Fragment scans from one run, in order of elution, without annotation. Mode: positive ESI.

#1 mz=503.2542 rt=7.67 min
strong (>30%): 133.1033 149.0979
medium (5-30%): 105.0756 130.0558 134.1085 148.0854 199.1843 201.1234 207.0780 227.1758

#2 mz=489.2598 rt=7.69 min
strong (>30%): 489.2583
medium (5-30%): 341.1704
weak (<5%): 109.1027 133.1051 210.1809 217.1585 233.1557 328.1632 429.2820 468.4255

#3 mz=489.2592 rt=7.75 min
strong (>30%): 489.2593
medium (5-30%): 341.1718
weak (<5%): 133.1058 147.0875 149.0994 213.1091 251.0409 261.1855 324.9216

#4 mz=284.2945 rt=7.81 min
strong (>30%): 284.2917
medium (5-30%): 100.0808 107.0896 109.1048 113.0229 134.0865 139.0772 201.0943 242.1062 282.2086

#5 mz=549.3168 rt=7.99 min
strong (>30%): 549.3173
medium (5-30%): 132.1094 306.1111 312.1207 401.2261 425.2265 465.2013 467.2038 468.1897 483.2063

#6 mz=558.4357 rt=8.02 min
strong (>30%): 256.2623 558.4357
medium (5-30%): 257.2652

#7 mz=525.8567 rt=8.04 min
strong (>30%): 133.1021 199.1793
medium (5-30%): 95.0905 105.0738 109.1053 201.1265 213.1517 227.1742 328.1904 523.4662

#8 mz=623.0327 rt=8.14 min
strong (>30%): 477.9882 540.0055 558.0176 623.0312
medium (5-30%): 331.9518 393.9699 413.9744 415.9734 455.9857 475.9939

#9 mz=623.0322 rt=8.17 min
strong (>30%): 477.9893 540.0071 558.0161 623.0322
medium (5-30%): 331.9526 393.9684 413.9755 415.9721 455.9855 475.9927

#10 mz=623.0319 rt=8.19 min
strong (>30%): 477.9892 540.0063 558.0175 623.0323
medium (5-30%): 331.9537 393.9698 413.9756 455.9883 475.9930 541.0089

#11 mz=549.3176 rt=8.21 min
strong (>30%): 549.3176
medium (5-30%): 315.1549 401.2312
weak (<5%): 253.1432 316.1554 345.1662 387.2223 402.2326 403.2336 547.4519

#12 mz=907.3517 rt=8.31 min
strong (>30%): 907.3522
weak (<5%): 198.9682 516.1966 537.4819 691.2557 739.4454 740.4554 768.2994 886.3675 887.3868

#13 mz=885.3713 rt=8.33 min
strong (>30%): 119.0890 195.0029 649.2134 767.2853 885.3723
medium (5-30%): 120.0920 377.0566 690.2449 768.3087 807.3187

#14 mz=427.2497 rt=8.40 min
strong (>30%): 197.0110 198.9905 213.0073 214.9847 229.0016 232.9959 247.0119 265.0735 281.0685 427.2518

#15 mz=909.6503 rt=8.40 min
strong (>30%): 909.6497
weak (<5%): 176.0657 195.0059 198.9745 336.2515 402.2743 413.2666 535.0307 537.4879 746.4990

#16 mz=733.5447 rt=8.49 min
strong (>30%): 195.0035 733.5444
medium (5-30%): 537.4907 538.4910
weak (<5%): 196.0067 731.4805

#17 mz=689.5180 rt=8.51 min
strong (>30%): 689.5172
medium (5-30%): 195.0036 537.4860 551.4977
weak (<5%): 95.0895 123.1165 299.2588 523.4738 537.4284 538.4836

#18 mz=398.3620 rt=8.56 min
strong (>30%): 128.0731
medium (5-30%): 100.0452 100.0801
weak (<5%): 129.0678

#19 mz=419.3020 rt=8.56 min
strong (>30%): 166.0941 284.0833 299.2551 301.1180 313.2679
medium (5-30%): 129.1044 186.1128 266.0625 300.2574 314.2725

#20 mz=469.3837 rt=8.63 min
strong (>30%): 469.3828
medium (5-30%): 270.2453
weak (<5%): 126.0703 175.1514 195.0968 226.2186 254.2512 271.2401 288.2570 421.3687

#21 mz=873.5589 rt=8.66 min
strong (>30%): 873.5626
medium (5-30%): 207.1998 219.1446 258.1306 262.0731 286.8171 300.2654 537.4842 538.4880 631.3201

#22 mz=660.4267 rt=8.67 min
strong (>30%): 133.1038
medium (5-30%): 134.1045 147.0821 149.0988 153.0930 171.1023 187.1113 319.1899
weak (<5%): 150.1024 155.1089

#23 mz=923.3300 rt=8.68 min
strong (>30%): 531.1686 923.3306
medium (5-30%): 532.1688 533.1696 534.1748 637.3417
weak (<5%): 198.9773 415.1404 753.4587 790.0071

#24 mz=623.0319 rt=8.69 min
strong (>30%): 477.9877 540.0051 558.0156 623.0312
medium (5-30%): 331.9529 393.9708 413.9759 415.9714 455.9857 475.9922

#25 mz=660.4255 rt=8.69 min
strong (>30%): 133.1035
medium (5-30%): 105.0754 134.1072 147.0826 148.0847 149.0954 166.0992 171.0993 217.1166 319.1927

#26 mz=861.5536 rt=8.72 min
strong (>30%): 415.1719 471.2378 527.2984
medium (5-30%): 219.1745 416.1778 472.2381 528.3032 563.2269 619.2881 675.3539

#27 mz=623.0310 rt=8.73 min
strong (>30%): 477.9880 540.0050 558.0151 623.0321
medium (5-30%): 331.9519 393.9699 413.9733 415.9727 455.9871 475.9923

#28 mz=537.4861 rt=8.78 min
strong (>30%): 282.2776 283.2798 537.4816
medium (5-30%): 125.0257 195.0998 205.0880 281.2956 299.3088 309.1058 365.1663

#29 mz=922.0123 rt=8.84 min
strong (>30%): 299.2586 922.0088
medium (5-30%): 95.0876 285.2459 313.2766 415.1753 416.1909 523.4704 524.4688 753.4583

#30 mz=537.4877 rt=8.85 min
strong (>30%): 253.0425 309.1040 365.1656
medium (5-30%): 254.0433 271.0511 282.2791 310.1062 366.1677 421.2271 499.2755

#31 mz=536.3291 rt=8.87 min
strong (>30%): 253.0417 309.1037 365.1662
medium (5-30%): 147.1195 254.0465 271.0533 282.2802 310.1075 366.1695 421.2352

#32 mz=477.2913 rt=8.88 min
strong (>30%): 253.0415 309.1022
medium (5-30%): 147.1181 254.0523 365.1695
weak (<5%): 137.1366 148.1233 155.0248 327.0923 366.1682

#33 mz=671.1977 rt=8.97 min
strong (>30%): 467.1046
medium (5-30%): 119.0901 172.1131 262.0238 403.1585 467.0495 468.1101 469.1084 495.4476 623.3752

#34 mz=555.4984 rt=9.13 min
strong (>30%): 299.2566 313.2713
medium (5-30%): 109.1050 111.1187 137.1371 257.2512 285.2402 300.2594 314.2740 537.4861

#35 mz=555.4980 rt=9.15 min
strong (>30%): 299.2560 313.2723
medium (5-30%): 95.0894 109.1038 243.2284 285.2439 300.2598 314.2762 327.2881 537.4867

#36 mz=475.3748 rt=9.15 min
strong (>30%): 475.3751
medium (5-30%): 135.0804 137.0523 139.0719 141.0737 197.0749 205.1245 224.0999 251.0463 473.3831

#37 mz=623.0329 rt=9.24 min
strong (>30%): 475.9922 477.9888 540.0051 558.0154 623.0309
medium (5-30%): 351.9601 393.9675 413.9762 415.9726 455.9844

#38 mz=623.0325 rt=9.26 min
strong (>30%): 477.9869 540.0065 558.0150 623.0319
medium (5-30%): 393.9703 413.9779 415.9698 455.9877 475.9937 541.0092

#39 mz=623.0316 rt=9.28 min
strong (>30%): 477.9890 540.0060 558.0147 623.0346
medium (5-30%): 393.9695 413.9749 415.9724 455.9874 475.9921 541.0069

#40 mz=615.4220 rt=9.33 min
strong (>30%): 245.1161 393.2971 615.4216
medium (5-30%): 177.0560 179.1488 246.1167 263.1251 394.2953
weak (<5%): 141.0185 409.2959

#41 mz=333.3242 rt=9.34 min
strong (>30%): 123.0965 333.3210
medium (5-30%): 122.0889 136.1062 171.0995 318.3078 331.2068
weak (<5%): 176.0645 217.1270 318.2707

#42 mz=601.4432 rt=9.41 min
strong (>30%): 599.4290 601.4437
medium (5-30%): 139.0799 181.0510 221.1680 264.2447 266.1414 503.3737 545.3837 555.4256

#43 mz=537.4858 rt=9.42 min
strong (>30%): 282.2784
medium (5-30%): 95.0890 253.0373 281.2942 284.2899 299.3067 309.0983 311.2938 363.7825 365.1661

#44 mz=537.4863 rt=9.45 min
strong (>30%): 282.2796 283.2807
medium (5-30%): 165.0927 193.0837 253.0384 281.2884 299.3074 309.1021 408.7766 426.7904

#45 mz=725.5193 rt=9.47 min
strong (>30%): 551.5040 725.5209
medium (5-30%): 123.1210 313.2747 469.2791 537.4754 538.4864 551.3168 552.5084 553.5118

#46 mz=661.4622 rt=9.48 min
strong (>30%): 543.4001 544.4016 661.4599
medium (5-30%): 295.1496 391.3270 495.2597 496.2745 514.3579 515.3651 516.3855

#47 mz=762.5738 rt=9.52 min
strong (>30%): 285.2422 299.2569 313.2732 523.4692
medium (5-30%): 181.0858 198.9670 211.2096 286.2481 314.2805 524.4727

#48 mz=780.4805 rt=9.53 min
strong (>30%): 780.4804
medium (5-30%): 176.0766 179.0851 344.1351 400.1875 400.2153 401.2111 456.2607 552.4890
weak (<5%): 212.0506

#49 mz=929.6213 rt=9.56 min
strong (>30%): 929.6167
medium (5-30%): 290.8324 299.2554 313.2752 571.4231 591.4725 614.4946 659.3599 687.3990 767.4920

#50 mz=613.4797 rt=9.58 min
strong (>30%): 613.4786
medium (5-30%): 569.4904
weak (<5%): 175.0998 182.0829 309.1238 361.1985 485.4293 541.4521 570.4963 611.4772

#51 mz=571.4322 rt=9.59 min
strong (>30%): 515.3704 516.3770 571.4365
medium (5-30%): 124.0888 207.1048 284.2949 499.3355 500.3393 514.3542 517.3621

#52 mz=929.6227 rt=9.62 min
strong (>30%): 929.6185
medium (5-30%): 341.3050 645.3528 646.3412
weak (<5%): 299.2571 301.2576 566.5099 673.3611 687.3920 688.4105

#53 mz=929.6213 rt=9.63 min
strong (>30%): 929.6202
medium (5-30%): 645.3523
weak (<5%): 233.1099 293.1304 341.3008 342.3029 430.1393 566.5336 593.4933 673.3745

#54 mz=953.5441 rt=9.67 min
strong (>30%): 163.1142 563.2275 619.2924 675.3505
medium (5-30%): 415.1765 564.2309 620.2887 676.3608 731.4144 732.4133

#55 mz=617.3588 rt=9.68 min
strong (>30%): 219.1750 220.1790 259.1656 614.5129 615.4566 615.5104 615.5792
medium (5-30%): 203.1452 338.1141 478.0053

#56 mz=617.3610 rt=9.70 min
strong (>30%): 219.1747 615.5865
medium (5-30%): 203.1446 220.1863 259.1685 338.1140 539.9830 558.4225 614.5038 615.4560

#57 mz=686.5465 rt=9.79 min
strong (>30%): 124.0890
medium (5-30%): 125.0852 126.0739 195.0032 197.0831 221.1474 355.2105 517.4583
weak (<5%): 219.1722 249.1573

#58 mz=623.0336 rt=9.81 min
strong (>30%): 477.9879 540.0060 623.0298
medium (5-30%): 229.1586 247.1664 275.1663 393.9698 415.9701 455.9852 558.0143

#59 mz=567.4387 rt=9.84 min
strong (>30%): 567.4387
medium (5-30%): 282.2771 310.3097 311.3068
weak (<5%): 195.0862 281.2928 283.2782 309.3254 327.3317 565.5578

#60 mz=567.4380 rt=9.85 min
strong (>30%): 567.4375
medium (5-30%): 281.2933 282.2744 283.2853 310.3086
weak (<5%): 284.2784 299.3040 311.3117 327.3301 467.3453

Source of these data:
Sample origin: Bacillus subtilis
Instrument: maXis
Sample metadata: genotype: morphotype T; strain: EA-CB0015
Title: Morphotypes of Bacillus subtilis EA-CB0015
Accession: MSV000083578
